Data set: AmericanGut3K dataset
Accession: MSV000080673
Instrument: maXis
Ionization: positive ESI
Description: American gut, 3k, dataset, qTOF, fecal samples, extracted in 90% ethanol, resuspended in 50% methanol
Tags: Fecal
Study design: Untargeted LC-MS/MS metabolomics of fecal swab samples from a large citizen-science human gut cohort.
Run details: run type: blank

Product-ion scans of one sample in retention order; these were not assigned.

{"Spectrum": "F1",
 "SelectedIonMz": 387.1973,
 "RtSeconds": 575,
 "x": [80.9502,127.1121,134.0273,176.0409,191.1407,209.0086,226.0451,286.3280,337.2228,338.3559,341.1957,371.2236,385.2546,385.2925,387.1969],
 "intensity": [0.054,0.058,0.046,0.070,0.038,0.052,0.044,0.034,0.064,0.034,0.245,0.062,0.331,0.080,1.000]}

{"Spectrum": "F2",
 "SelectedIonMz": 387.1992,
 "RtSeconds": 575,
 "x": [127.0007,187.0387,285.0078,285.1317,295.2232,298.3545,331.3348,341.1909,342.2114,368.2653,372.2306,382.9485,385.1777,385.2023,385.2575,387.1985],
 "intensity": [0.057,0.028,0.031,0.043,0.040,0.040,0.029,0.071,0.054,0.035,0.034,0.025,0.031,0.040,0.327,1.000]}

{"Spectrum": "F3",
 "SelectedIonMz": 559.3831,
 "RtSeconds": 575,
 "x": [87.0453,123.0899,190.9005,206.1444,230.9224,231.8943,273.1292,295.0275,321.0044,329.2478,383.3684,437.2275,458.7033,471.3279,480.9905,515.3293,542.4103,556.3649,556.4230,556.5701,557.3979,559.3759],
 "intensity": [0.303,0.083,0.113,0.080,0.070,0.073,0.067,0.064,0.064,0.061,0.064,0.113,0.067,0.098,0.076,0.303,0.070,0.061,0.070,0.061,0.067,1.000]}

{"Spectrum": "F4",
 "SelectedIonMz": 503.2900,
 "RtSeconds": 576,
 "x": [95.0484,175.1324,184.8883,192.9026,203.0308,222.2247,272.9709,332.0916,400.2536,409.7495,429.2414,437.1935,457.3723,458.2786,469.4912,483.3351,485.9687,496.8343,500.2231,500.7972,501.3389,501.4074],
 "intensity": [0.252,0.224,0.206,0.178,0.206,0.187,0.159,0.196,0.280,0.187,0.271,0.178,0.168,0.187,0.355,0.234,0.168,0.346,0.392,0.187,1.000,0.168]}

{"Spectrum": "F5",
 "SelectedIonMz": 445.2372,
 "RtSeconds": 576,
 "x": [93.0653,107.9654,167.0583,183.0497,208.8896,277.1641,341.1521,357.2003,399.2245,399.2546,401.2464,439.8242,443.1367,443.2463,443.3331,445.2429],
 "intensity": [0.049,0.090,0.047,0.060,0.054,0.051,0.044,0.046,0.067,0.033,0.047,0.044,0.046,0.040,0.502,1.000]}

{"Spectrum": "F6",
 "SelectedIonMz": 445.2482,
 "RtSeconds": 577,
 "x": [177.1339,199.0725,218.9714,220.8610,340.2548,341.2015,348.0167,358.0087,389.3091,393.2717,399.1786,399.2345,400.2519,401.2372,404.9677,407.9604,442.4032,443.2676,443.3258,445.2429],
 "intensity": [0.039,0.044,0.051,0.033,0.051,0.029,0.061,0.037,0.051,0.031,0.072,0.154,0.074,0.053,0.037,0.033,0.035,0.031,0.217,1.000]}

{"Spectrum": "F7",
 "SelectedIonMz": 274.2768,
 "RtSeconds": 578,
 "x": [124.0858,151.0700,164.0320,215.0557,250.9596,274.2740],
 "intensity": [0.050,0.072,0.078,0.069,0.103,1.000]}

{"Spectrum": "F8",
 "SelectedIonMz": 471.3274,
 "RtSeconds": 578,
 "x": [100.1220,117.0876,140.0649,263.2014,333.1974,387.1237,396.0837,406.1276,425.3374,468.2606,468.3426,468.5363,471.3325],
 "intensity": [0.042,0.044,0.054,0.049,0.040,0.037,0.063,0.068,0.042,0.049,0.051,0.054,1.000]}

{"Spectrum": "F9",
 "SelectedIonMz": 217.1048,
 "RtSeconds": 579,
 "x": [87.0370,128.0474,157.0858,217.1045],
 "intensity": [0.070,0.047,0.081,1.000]}

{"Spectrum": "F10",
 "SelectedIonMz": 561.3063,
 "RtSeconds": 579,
 "x": [111.1192,124.0871,140.0648,199.1449,217.1042,225.8737,261.1714,281.2975,282.2762,299.1590,309.3254,310.3124,325.2634,327.2801,404.1283,515.3255,518.9835,527.3062,547.3381,559.1193,559.3821,559.5172],
 "intensity": [0.074,0.187,0.084,0.076,0.084,0.084,0.089,0.126,0.203,0.061,0.108,0.113,0.063,0.084,0.084,0.129,0.063,0.100,0.082,0.111,1.000,0.484]}

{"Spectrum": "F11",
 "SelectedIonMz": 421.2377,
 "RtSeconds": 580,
 "x": [87.0418,133.0823,146.9815,183.0681,221.0506,277.1159,321.1497,405.2993,419.0861,419.2241,419.2762,421.2336],
 "intensity": [0.081,0.056,0.165,0.064,0.064,0.064,0.053,0.061,0.045,0.078,0.129,1.000]}

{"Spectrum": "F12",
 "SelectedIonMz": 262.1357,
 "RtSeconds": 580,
 "x": [202.1338,245.0934,262.1351],
 "intensity": [0.374,0.212,1.000]}

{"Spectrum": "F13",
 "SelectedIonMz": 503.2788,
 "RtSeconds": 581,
 "x": [134.0862,192.8902,194.1136,284.8149,299.1444,341.1999,357.1833,399.2298,457.2724,457.3911,458.2773,461.0250,500.5061,501.3065,501.3488,501.3882,503.2852],
 "intensity": [0.044,0.040,0.046,0.069,0.042,0.049,0.030,0.046,0.092,0.053,0.037,0.049,0.028,0.067,0.146,0.086,1.000]}

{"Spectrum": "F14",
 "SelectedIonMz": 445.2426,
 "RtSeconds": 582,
 "x": [82.9393,101.0587,175.1180,262.0092,308.1708,324.9914,346.1935,371.2236,399.2312,400.2400,408.2932,442.2490,443.2899,443.3333,445.2429],
 "intensity": [0.046,0.051,0.089,0.041,0.048,0.060,0.043,0.056,0.162,0.056,0.046,0.065,0.072,0.331,1.000]}

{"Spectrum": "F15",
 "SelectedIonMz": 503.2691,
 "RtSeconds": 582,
 "x": [81.0696,87.0372,168.0692,233.8221,325.1216,337.3183,385.7280,399.2299,406.2466,412.2648,429.4477,437.1996,442.0195,453.0245,455.3445,457.2801,458.2723,472.7182,480.8304,485.3652,500.9792,501.3470],
 "intensity": [0.291,0.282,0.223,0.233,0.175,0.194,0.243,0.349,0.194,0.214,0.165,0.262,0.233,0.214,0.272,1.000,0.379,0.262,0.252,0.272,0.252,0.815]}

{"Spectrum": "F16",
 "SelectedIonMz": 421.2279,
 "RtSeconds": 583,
 "x": [89.0610,90.9762,133.0860,203.0498,219.1375,221.0477,226.9549,252.1025,313.2003,321.1469,377.3269,380.0779,393.0425,419.2329,419.2795,421.2305],
 "intensity": [0.076,0.092,0.072,0.062,0.099,0.118,0.112,0.066,0.066,0.086,0.178,0.155,0.062,0.217,0.072,1.000]}

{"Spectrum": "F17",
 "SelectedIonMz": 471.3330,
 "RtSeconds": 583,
 "x": [89.0580,124.0337,213.2304,221.1275,223.1330,295.1896,301.0457,332.9755,341.1206,351.9932,386.9756,413.2779,425.0771,439.2487,448.1820,468.2647,468.3550,468.8696,468.9727,469.2492,469.3001,471.3311],
 "intensity": [0.061,0.048,0.048,0.035,0.052,0.057,0.044,0.039,0.041,0.068,0.044,0.090,0.031,0.046,0.042,0.046,0.105,0.033,0.030,0.042,0.052,1.000]}

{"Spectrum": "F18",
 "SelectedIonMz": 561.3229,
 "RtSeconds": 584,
 "x": [80.9483,87.0452,124.0839,199.0592,281.2949,282.2783,289.0483,299.2984,310.3124,363.2584,432.1145,445.1633,464.7750,475.2500,492.8979,499.3852,558.3707,559.1294,559.2849,559.3818,559.5198,561.3263],
 "intensity": [0.037,0.042,0.032,0.042,0.041,0.114,0.038,0.034,0.041,0.032,0.036,0.032,0.036,0.032,0.032,0.036,0.032,0.059,0.059,0.796,0.351,1.000]}

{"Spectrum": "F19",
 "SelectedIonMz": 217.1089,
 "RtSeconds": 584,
 "x": [80.9476],
 "intensity": [1.000]}

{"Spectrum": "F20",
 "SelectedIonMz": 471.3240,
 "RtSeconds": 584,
 "x": [133.9661,176.0386,235.9997,286.8408,291.2577,294.1333,356.1041,415.2080,427.2774,431.9939,468.2237,468.5368,469.2209,469.2742,469.3102,469.5527,471.3267],
 "intensity": [0.035,0.045,0.066,0.072,0.041,0.031,0.047,0.033,0.039,0.053,0.062,0.105,0.033,0.049,0.047,0.062,1.000]}

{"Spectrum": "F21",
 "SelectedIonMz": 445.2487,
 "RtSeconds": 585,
 "x": [90.9731,107.9622,251.0602,262.8342,277.0082,284.9012,293.1573,357.1822,361.1535,368.1660,399.2273,404.9828,429.0880,431.0835,443.0388,443.2368,443.3060,443.3382,445.2422],
 "intensity": [0.027,0.033,0.040,0.024,0.030,0.022,0.039,0.022,0.046,0.035,0.024,0.028,0.026,0.021,0.024,0.046,0.168,0.188,1.000]}

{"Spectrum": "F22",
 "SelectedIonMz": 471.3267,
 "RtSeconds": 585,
 "x": [140.9720,194.1237,195.0977,247.0777,257.2711,277.2075,307.1105,314.9569,377.3842,408.2448,433.3993,437.2828,453.1975,455.2645,466.6631,468.5366,469.2291,469.2707,469.3441,471.3289],
 "intensity": [0.053,0.034,0.049,0.062,0.038,0.041,0.036,0.039,0.043,0.039,0.043,0.034,0.041,0.032,0.060,0.081,0.077,0.045,0.041,1.000]}

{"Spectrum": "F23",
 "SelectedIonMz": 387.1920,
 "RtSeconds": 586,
 "x": [167.0552,251.1741,284.1488,284.8240,289.1811,318.9862,339.3462,341.1939,342.1985,346.3043,367.1993,385.1716,385.2239,385.2571,385.2895],
 "intensity": [0.135,0.117,0.122,0.176,0.104,0.122,0.122,0.311,0.405,0.108,0.095,0.122,0.266,1.000,0.680]}

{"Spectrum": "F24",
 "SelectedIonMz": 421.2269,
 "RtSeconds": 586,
 "x": [173.0950,192.9029,203.0432,205.1123,222.9762,223.1209,255.0933,282.2515,286.9914,293.1560,321.1450,418.9727,419.1653,419.2462,419.2841],
 "intensity": [0.667,0.692,0.539,0.615,0.795,0.615,0.769,0.667,0.513,0.897,0.923,0.513,0.462,0.795,1.000]}

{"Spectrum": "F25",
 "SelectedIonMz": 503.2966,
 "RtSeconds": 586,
 "x": [99.0805,169.0677,196.9178,333.1219,335.1612,350.2217,360.3341,362.0616,371.3671,399.2499,407.2920,436.9686,457.2842,458.1174,490.2179,500.3514,501.0063,501.3653,501.4813],
 "intensity": [0.318,0.174,0.159,0.152,0.152,0.144,0.318,0.121,0.167,0.174,0.152,0.136,0.333,0.129,0.197,0.167,0.152,1.000,0.136]}

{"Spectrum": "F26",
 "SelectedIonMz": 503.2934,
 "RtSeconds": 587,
 "x": [183.0631,276.2383,298.0335,298.9624,303.2107,320.1323,334.8373,341.6665,348.0766,415.0105,425.2822,445.3242,456.9650,457.2773,460.2796,483.3585,500.3457,501.3608,501.4373],
 "intensity": [0.563,0.225,0.253,0.352,0.507,0.423,0.282,0.507,0.282,0.690,0.310,0.423,0.268,1.000,0.324,0.225,0.225,0.985,0.338]}

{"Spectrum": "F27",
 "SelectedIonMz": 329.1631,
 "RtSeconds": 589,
 "x": [81.0641,125.0579,133.0922,161.0165,195.0663,237.1455,244.1211,268.9761,283.1537,284.8239,327.3827,329.1592],
 "intensity": [0.079,0.084,0.050,0.053,0.098,0.060,0.064,0.072,0.107,0.038,0.045,1.000]}

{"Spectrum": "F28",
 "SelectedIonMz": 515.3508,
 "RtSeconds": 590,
 "x": [87.0406,90.9764,101.0668,174.0770,190.9008,198.9819,205.1127,207.0428,229.2176,237.0493,283.2628,318.8477,319.1371,438.4456,444.9980,445.2837,472.0343,480.3505,512.4908,513.3363,513.5085,515.3556],
 "intensity": [0.034,0.044,0.039,0.043,0.036,0.047,0.055,0.032,0.039,0.041,0.033,0.048,0.045,0.045,0.041,0.033,0.032,0.041,0.078,0.048,0.065,1.000]}

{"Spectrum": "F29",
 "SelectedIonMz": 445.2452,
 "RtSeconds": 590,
 "x": [80.9488,82.9400,90.9770,101.0704,140.9730,172.0326,172.1769,201.1461,225.0432,299.1703,375.2144,375.2476,399.2297,400.2381,435.8458,441.1412,443.1840,443.3305,445.2388],
 "intensity": [0.059,0.040,0.059,0.124,0.050,0.047,0.057,0.050,0.040,0.034,0.079,0.047,0.198,0.030,0.032,0.054,0.032,0.315,1.000]}

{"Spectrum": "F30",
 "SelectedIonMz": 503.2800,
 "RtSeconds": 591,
 "x": [125.1405,165.0918,189.1640,264.8575,290.1272,297.1297,321.2552,333.0035,391.2574,432.9821,442.4393,446.3516,457.2876,461.2993,483.3345,501.3552,501.5088,503.2828],
 "intensity": [0.067,0.030,0.024,0.037,0.021,0.026,0.063,0.032,0.026,0.021,0.036,0.030,0.091,0.022,0.033,0.183,0.027,1.000]}

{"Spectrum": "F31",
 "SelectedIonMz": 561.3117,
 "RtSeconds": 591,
 "x": [282.2793,310.3096,437.1855,457.2746,458.2827,558.3635,558.5577,559.1049,559.2999,559.3846,559.5226,559.6631],
 "intensity": [0.093,0.141,0.042,0.109,0.045,0.040,0.045,0.045,0.048,1.000,0.244,0.054]}

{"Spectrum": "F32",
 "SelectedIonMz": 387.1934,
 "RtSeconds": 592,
 "x": [80.9436,125.1305,153.0045,216.9134,218.8414,282.1846,319.0040,334.0068,341.1921,342.1953,368.1874,371.2230,383.3306,385.1750,385.2537,385.3048,385.3300,387.1988],
 "intensity": [0.037,0.058,0.052,0.044,0.046,0.060,0.042,0.062,0.156,0.044,0.071,0.044,0.033,0.050,0.297,0.044,0.035,1.000]}

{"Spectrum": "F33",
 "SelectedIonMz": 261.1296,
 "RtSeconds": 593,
 "x": [92.9797,196.8282,208.7743,231.2490,245.1317,261.1282],
 "intensity": [0.062,0.048,0.086,0.032,0.056,1.000]}

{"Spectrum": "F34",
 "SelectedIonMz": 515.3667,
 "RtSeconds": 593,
 "x": [90.0053,109.1021,163.9694,177.1082,190.8929,197.0737,228.2328,237.1085,256.2630,257.2645,283.2656,307.1086,316.9471,317.0246,347.1793,357.1889,411.2610,459.3011,470.3178,512.3943,512.5077,513.3333],
 "intensity": [0.474,0.597,0.561,0.386,0.456,0.439,0.526,0.544,1.000,0.351,0.421,0.386,0.369,0.526,0.369,0.456,0.421,0.544,0.597,0.351,0.597,0.333]}

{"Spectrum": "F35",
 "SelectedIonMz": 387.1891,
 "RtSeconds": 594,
 "x": [80.9475,90.9754,129.0544,132.9800,152.1580,162.9975,218.9157,231.0982,269.8123,305.0172,307.1750,341.1898,385.1106,385.2575,385.2915],
 "intensity": [0.075,0.243,0.150,0.088,0.146,0.093,0.124,0.088,0.186,0.142,0.093,0.327,0.155,1.000,0.482]}

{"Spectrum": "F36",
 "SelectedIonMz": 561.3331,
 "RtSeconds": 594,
 "x": [223.0859,225.1302,258.1116,268.9771,282.2812,309.3266,393.2180,491.0519,499.1294,514.7764,515.3233,516.3242,517.4804,559.3792,559.5163],
 "intensity": [0.048,0.057,0.050,0.055,0.042,0.059,0.051,0.044,0.040,0.061,0.128,0.110,0.062,1.000,0.371]}

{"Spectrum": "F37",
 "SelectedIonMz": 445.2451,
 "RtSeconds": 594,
 "x": [115.9553,148.9297,173.0587,226.9475,232.1812,259.0766,275.8777,278.9806,281.1339,283.1460,306.9352,327.2083,374.1783,397.0950,399.2335,400.2476,411.2120,441.1904,443.1375,443.2548,443.3258],
 "intensity": [0.165,0.197,0.220,0.150,0.228,0.126,0.165,0.165,0.150,0.150,0.150,0.197,0.205,0.181,0.669,0.134,0.126,0.252,0.126,0.213,1.000]}

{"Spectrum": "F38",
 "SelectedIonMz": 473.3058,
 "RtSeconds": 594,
 "x": [80.9540,171.0178,245.0968,306.9480,318.7859,318.9956,333.0010,337.2278,382.8072,430.0577,471.1369,471.3286],
 "intensity": [0.101,0.044,0.044,0.050,0.057,0.050,0.055,0.071,0.063,0.057,0.040,1.000]}

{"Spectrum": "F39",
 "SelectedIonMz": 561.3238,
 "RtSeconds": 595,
 "x": [226.9574,284.3162,327.3281,361.0790,368.2784,515.3162,559.3796,559.5213,561.3217],
 "intensity": [0.042,0.040,0.046,0.040,0.047,0.042,1.000,0.114,0.708]}

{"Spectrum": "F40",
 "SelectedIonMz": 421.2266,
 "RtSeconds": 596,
 "x": [80.9494,85.0992,133.0861,175.9961,218.9219,223.1150,226.9515,235.0549,240.0693,265.1268,321.1460,325.0861,334.1367,363.1808,378.9915,379.2983,382.9849,406.3136,419.2756,419.3538],
 "intensity": [0.369,0.298,0.439,0.526,0.281,0.544,0.526,0.351,0.509,0.386,1.000,0.474,0.298,0.298,0.351,0.790,0.386,0.369,0.948,0.579]}

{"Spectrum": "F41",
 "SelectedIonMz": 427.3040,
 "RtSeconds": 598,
 "x": [83.0838,133.0794,136.0738,190.9021,225.0893,258.9965,365.1901,424.4028,424.4561,425.0673,425.2512,425.2883,425.3290,425.4583,427.3024],
 "intensity": [0.057,0.057,0.031,0.053,0.033,0.051,0.049,0.063,0.041,0.045,0.049,0.047,0.031,0.124,1.000]}

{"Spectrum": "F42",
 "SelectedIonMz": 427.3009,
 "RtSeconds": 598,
 "x": [89.0615,171.1404,195.0966,279.1881,337.1452,364.1821,371.3807,386.9963,387.9857,424.4684,425.2966,425.4688,427.3039],
 "intensity": [0.073,0.050,0.041,0.048,0.057,0.052,0.043,0.086,0.063,0.082,0.039,0.041,1.000]}

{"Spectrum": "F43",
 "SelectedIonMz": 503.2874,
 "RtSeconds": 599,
 "x": [197.1812,198.0867,208.0179,217.1078,333.1718,334.9641,357.1827,359.2183,382.2958,399.2284,411.2815,422.9556,457.2714,501.1862,501.3189,501.3937,503.2814],
 "intensity": [0.058,0.051,0.056,0.041,0.072,0.043,0.063,0.046,0.048,0.104,0.077,0.051,0.169,0.048,0.268,0.065,1.000]}

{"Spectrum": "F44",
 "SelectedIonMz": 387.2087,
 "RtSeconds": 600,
 "x": [98.9819,191.1102,216.9216,333.0168,341.1981,368.9481,385.1952,385.2559,385.2878],
 "intensity": [0.113,0.185,0.113,0.152,0.450,0.165,0.165,0.880,1.000]}

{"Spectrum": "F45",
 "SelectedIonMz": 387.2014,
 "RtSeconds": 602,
 "x": [82.9481,90.9780,167.1070,177.1593,215.0686,220.9660,252.9907,283.1474,341.1838,342.2015,345.0936,348.9723,385.2022,385.2524,385.2897,387.2001],
 "intensity": [0.028,0.022,0.025,0.025,0.025,0.034,0.037,0.026,0.086,0.065,0.032,0.024,0.042,0.422,0.128,1.000]}

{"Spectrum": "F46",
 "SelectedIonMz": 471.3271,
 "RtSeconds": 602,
 "x": [107.9661,143.0578,291.1599,304.9726,365.3029,376.0187,386.9779,390.3981,402.2177,402.9507,429.0011,451.3176,468.3388,469.1742,469.2073,469.2435,469.3233,469.3921,469.5637,471.3298],
 "intensity": [0.070,0.061,0.057,0.052,0.059,0.061,0.039,0.052,0.067,0.054,0.050,0.039,0.070,0.052,0.046,0.065,0.046,0.061,0.039,1.000]}

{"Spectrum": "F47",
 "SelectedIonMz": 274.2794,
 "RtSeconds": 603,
 "x": [106.0872,140.8866,144.1402,163.1417,164.0261,202.0773,230.0685,235.0874],
 "intensity": [1.000,0.454,0.568,0.477,0.386,0.477,0.636,0.591]}

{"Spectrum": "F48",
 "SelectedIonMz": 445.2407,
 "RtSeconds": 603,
 "x": [80.9474,107.9650,121.0997,125.0211,208.9562,243.9406,262.0721,275.1221,309.2036,341.2016,342.1979,378.3034,385.2839,386.9649,399.2426,401.9968,422.9195,443.2947,443.3316,445.2397],
 "intensity": [0.060,0.070,0.046,0.040,0.046,0.038,0.042,0.048,0.036,0.072,0.040,0.044,0.044,0.078,0.074,0.042,0.048,0.313,0.146,1.000]}

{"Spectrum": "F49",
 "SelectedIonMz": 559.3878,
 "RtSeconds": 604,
 "x": [87.0445,133.0856,161.1415,208.0344,288.9893,320.8980,369.2182,389.2368,458.2739,494.0115,515.3141,516.3185,536.3593,539.4344,540.8557,556.2816,556.3632,556.4254,556.5511,556.6161,557.3809,559.3821],
 "intensity": [0.126,0.061,0.110,0.063,0.083,0.054,0.072,0.047,0.074,0.068,0.162,0.101,0.056,0.072,0.083,0.047,0.104,0.081,0.072,0.065,0.137,1.000]}

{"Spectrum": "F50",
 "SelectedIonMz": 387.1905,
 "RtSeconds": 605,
 "x": [168.0760,175.0869,214.0237,249.1289,304.9755,330.9578,339.3458,341.1960,384.7170,385.2562],
 "intensity": [0.226,0.233,0.110,0.123,0.233,0.144,0.281,0.562,0.123,1.000]}

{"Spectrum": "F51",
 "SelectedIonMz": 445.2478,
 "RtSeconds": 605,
 "x": [90.9743,164.0680,177.0076,186.9953,341.1897,353.1913,375.1068,380.0733,382.4704,398.1529,399.2305,404.9844,425.4001,427.7931,441.2722,442.2467,442.2915,443.0062,443.2968,443.3287,443.4289,445.2420],
 "intensity": [0.042,0.040,0.025,0.038,0.027,0.026,0.025,0.032,0.038,0.042,0.039,0.035,0.053,0.036,0.035,0.040,0.030,0.035,0.134,0.140,0.029,1.000]}

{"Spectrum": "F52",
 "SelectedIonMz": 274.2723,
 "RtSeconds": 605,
 "x": [183.1270,189.1030,204.9805,274.2702],
 "intensity": [0.051,0.049,0.049,1.000]}

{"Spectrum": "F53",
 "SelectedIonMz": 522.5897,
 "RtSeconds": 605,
 "x": [80.9511,183.8518,184.1462,188.9124,190.9026,209.1074,240.2350,252.1218,253.1143,261.1020,303.1537,343.2351,456.8328,463.1280,471.2613,480.3362,482.9638,519.3320,520.3478,520.5256,520.7589,522.5970],
 "intensity": [0.054,0.054,0.061,0.056,0.056,0.063,0.068,0.054,0.098,0.084,0.077,0.087,0.056,0.059,0.066,0.061,0.070,0.075,0.089,0.066,0.077,1.000]}

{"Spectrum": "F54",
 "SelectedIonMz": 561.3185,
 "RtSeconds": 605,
 "x": [158.9446,158.9657,190.9680,191.0340,226.9537,259.1601,281.2950,282.2798,308.2749,310.3293,326.1477,330.9067,390.9440,421.2248,458.2851,515.3271,516.3193,518.0214,518.9717,559.3747,559.5179,561.3255],
 "intensity": [0.038,0.059,0.034,0.036,0.033,0.039,0.031,0.070,0.039,0.062,0.042,0.054,0.044,0.042,0.033,0.047,0.033,0.042,0.033,0.651,0.409,1.000]}

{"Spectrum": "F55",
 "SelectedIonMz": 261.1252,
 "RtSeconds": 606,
 "x": [90.9767,107.9662,124.0892,149.0525,191.9052,259.1246,259.2740],
 "intensity": [1.000,0.558,0.721,0.489,0.489,0.442,0.581]}

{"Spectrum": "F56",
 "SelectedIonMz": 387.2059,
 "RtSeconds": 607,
 "x": [131.0871,176.0160,183.0631,195.0917,199.9581,283.1617,320.9691,329.1223,341.1994,342.7783,343.1532,371.1836,385.2620,387.2001],
 "intensity": [0.035,0.036,0.036,0.036,0.026,0.079,0.051,0.041,0.121,0.040,0.033,0.066,0.337,1.000]}

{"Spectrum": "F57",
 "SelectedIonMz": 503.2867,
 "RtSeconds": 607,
 "x": [162.9928,176.0332,180.1116,184.8942,188.0796,236.0595,240.9799,298.9207,299.1429,399.2372,411.2032,411.2666,413.2785,418.9786,442.9581,447.8508,457.2764,458.2870,500.3166,501.2433,501.3787,503.2806],
 "intensity": [0.072,0.046,0.088,0.062,0.072,0.054,0.064,0.054,0.077,0.101,0.067,0.049,0.049,0.057,0.070,0.052,0.273,0.049,0.098,0.064,0.193,1.000]}

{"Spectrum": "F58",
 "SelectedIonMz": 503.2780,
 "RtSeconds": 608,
 "x": [168.0738,219.1726,231.9192,253.2177,255.2316,267.1174,329.2136,333.1700,379.2158,445.3038,457.2895,478.0968,500.3734,501.2892,501.3749,503.2839],
 "intensity": [0.068,0.039,0.054,0.057,0.032,0.035,0.054,0.041,0.044,0.041,0.176,0.037,0.039,0.035,0.086,1.000]}

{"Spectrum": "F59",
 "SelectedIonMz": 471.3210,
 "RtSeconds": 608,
 "x": [93.0306,191.9040,211.1339,226.9588,237.0028,272.9701,283.1757,304.9762,329.2015,354.1559,389.1297,405.2197,406.7939,413.2312,420.7244,444.1437,469.2675,469.3725,469.8102],
 "intensity": [0.811,0.676,0.973,0.622,0.676,0.892,0.487,0.622,0.622,0.595,0.460,0.433,0.730,0.676,1.000,0.892,0.865,0.865,0.757]}

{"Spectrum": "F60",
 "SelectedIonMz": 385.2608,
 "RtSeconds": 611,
 "x": [80.9452,88.0469,90.9749,148.9773,172.1430,197.0308,208.2390,255.1184,278.9857,283.1519,299.1205,309.1940,311.1475,341.1942,342.1954,383.2752],
 "intensity": [0.121,0.379,0.385,0.190,0.109,0.144,0.241,0.121,0.178,0.201,0.161,0.098,0.190,0.494,0.103,1.000]}
